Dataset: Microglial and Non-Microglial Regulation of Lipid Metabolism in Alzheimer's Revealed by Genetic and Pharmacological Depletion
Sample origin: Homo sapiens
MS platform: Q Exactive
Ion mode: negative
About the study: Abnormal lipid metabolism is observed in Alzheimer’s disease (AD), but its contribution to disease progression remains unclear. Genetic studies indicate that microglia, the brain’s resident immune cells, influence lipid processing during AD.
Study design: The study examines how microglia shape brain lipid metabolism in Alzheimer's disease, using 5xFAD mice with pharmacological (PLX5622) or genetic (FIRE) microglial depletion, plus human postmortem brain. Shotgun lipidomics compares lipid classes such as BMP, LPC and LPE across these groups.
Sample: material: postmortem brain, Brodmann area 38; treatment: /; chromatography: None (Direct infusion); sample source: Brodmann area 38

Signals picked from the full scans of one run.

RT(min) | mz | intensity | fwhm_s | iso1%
2.74 | 593.366 | 1.7e5 | 2 | 82
2.74 | 731.498 | 1.1e5 | 2 | -
2.74 | 858.463 | 1.1e5 | 5 | -
2.79 | 710.966 | 1.6e5 | 18 | -
2.80 | 780.511 | 3.3e5 | 8 | -
2.80 | 720.512 | 2.0e5 | 5 | -
2.80 | 734.965 | 1.3e5 | 3 | -
2.80 | 872.630 | 1.1e5 | 8 | -
2.81 | 714.492 | 1.9e5 | 5 | -
2.81 | 686.851 | 1.1e5 | 17 | -
2.83 | 791.532 | 1.3e5 | 3 | -
2.84 | 761.989 | 2.0e5 | 6 | -
2.90 | 808.659 | 1.2e5 | 7 | 64
2.90 | 789.577 | 1.1e5 | 4 | -
2.90 | 762.498 | 1.5e5 | 7 | -
2.90 | 827.450 | 1.4e5 | 10 | -
2.91 | 916.844 | 1.1e5 | 10 | -
2.92 | 892.526 | 1.3e5 | 12 | -
2.92 | 796.512 | 1.2e5 | 7 | -
2.92 | 594.875 | 1.1e5 | 10 | -
2.96 | 791.532 | 1.7e5 | 4 | -
2.97 | 740.507 | 1.4e5 | 9 | -
2.97 | 728.555 | 1.9e5 | 8 | -
2.97 | 826.551 | 1.4e5 | 13 | -
2.98 | 788.575 | 2.5e5 | 19 | -
2.98 | 830.526 | 2.0e5 | 9 | -
2.98 | 675.935 | 1.2e5 | 9 | -
2.98 | 678.458 | 1.1e5 | 5 | -
2.99 | 713.989 | 2.3e5 | 3 | -
2.99 | 559.947 | 2.0e5 | 6 | -
2.99 | 576.948 | 1.5e5 | 10 | -
2.99 | 824.654 | 1.3e5 | 16 | -
2.99 | 830.584 | 1.1e5 | 10 | -
2.99 | 775.928 | 1.1e5 | 10 | -
3.00 | 751.500 | 2.2e5 | 5 | -
3.01 | 796.512 | 1.6e5 | 6 | -
3.01 | 725.931 | 1.3e5 | 9 | -
3.07 | 722.464 | 1.6e5 | 8 | -
3.10 | 593.867 | 1.2e5 | 4 | -
3.11 | 594.875 | 1.1e5 | 3 | -
3.11 | 740.506 | 1.1e5 | 4 | -
3.12 | 817.495 | 1.1e5 | 40 | -
3.17 | 740.004 | 2.4e5 | 9 | -
3.17 | 734.465 | 1.4e5 | 14 | -
3.17 | 810.558 | 2.4e5 | 3 | -
3.17 | 678.458 | 1.2e5 | 8 | -
3.17 | 789.577 | 1.1e5 | 7 | -
3.18 | 762.514 | 1.2e5 | 7 | -
3.19 | 746.503 | 1.5e5 | 13 | -
3.19 | 919.664 | 1.3e5 | 3 | -
3.19 | 686.851 | 1.2e5 | 8 | -
3.21 | 609.944 | 2.0e5 | 43 | -
3.21 | 847.544 | 1.1e5 | 6 | -
3.22 | 974.821 | 1.1e5 | 6 | -
3.24 | 788.574 | 2.1e5 | 5 | -
3.24 | 752.553 | 1.7e5 | 8 | -
3.24 | 762.499 | 1.5e5 | 12 | -
3.24 | 606.373 | 1.4e5 | 9 | -
3.24 | 726.537 | 9.8e5 | 12 | -
3.24 | 748.520 | 6.2e5 | 7 | 52
3.24 | 774.536 | 5.8e5 | 6 | -
3.24 | 778.569 | 5.0e5 | 16 | 64
3.24 | 767.535 | 4.0e5 | 8 | 20
3.24 | 791.533 | 3.7e5 | 5 | -
3.24 | 730.496 | 2.8e5 | 4 | -
3.24 | 795.565 | 1.8e5 | 12 | -
3.24 | 754.568 | 1.7e5 | 5 | -
3.24 | 763.503 | 1.7e5 | 8 | -
3.24 | 770.564 | 1.1e5 | 12 | 57
3.25 | 699.973 | 1.3e5 | 5 | -
3.26 | 810.558 | 2.7e5 | 14 | -
3.26 | 819.510 | 2.1e5 | 8 | -
3.26 | 620.915 | 2.0e5 | 4 | -
3.26 | 826.551 | 1.6e5 | 14 | -
3.26 | 594.374 | 1.5e5 | 5 | -
3.26 | 793.550 | 1.3e5 | 8 | -
3.26 | 714.996 | 1.2e5 | 4 | -
3.26 | 823.561 | 1.1e5 | 6 | -
3.26 | 599.494 | 1.1e5 | 6 | -
3.27 | 780.523 | 1.8e5 | 26 | -
3.27 | 869.603 | 1.5e5 | 6 | -
3.27 | 595.381 | 1.3e5 | 4 | -
3.27 | 593.867 | 1.2e5 | 7 | -
3.29 | 796.512 | 1.4e5 | 19 | -
3.29 | 741.377 | 1.3e5 | 22 | -
3.29 | 826.670 | 1.2e5 | 8 | -
3.29 | 565.533 | 1.1e5 | 8 | -
3.33 | 730.496 | 2.9e5 | 2 | 40
3.33 | 729.557 | 1.2e5 | 23 | -
3.40 | 796.512 | 1.3e5 | 7 | -
3.41 | 788.575 | 1.8e5 | 5 | -
3.43 | 826.551 | 1.5e5 | 11 | -
3.50 | 781.513 | 1.1e5 | 10 | -
3.57 | 625.938 | 1.1e5 | 4 | -
3.58 | 780.512 | 3.8e5 | 4 | -
3.58 | 935.661 | 2.0e5 | 8 | -
3.58 | 851.556 | 1.8e5 | 5 | -
3.58 | 827.450 | 1.6e5 | 3 | 41
3.58 | 869.603 | 1.4e5 | 5 | -
3.58 | 729.557 | 1.3e5 | 7 | -
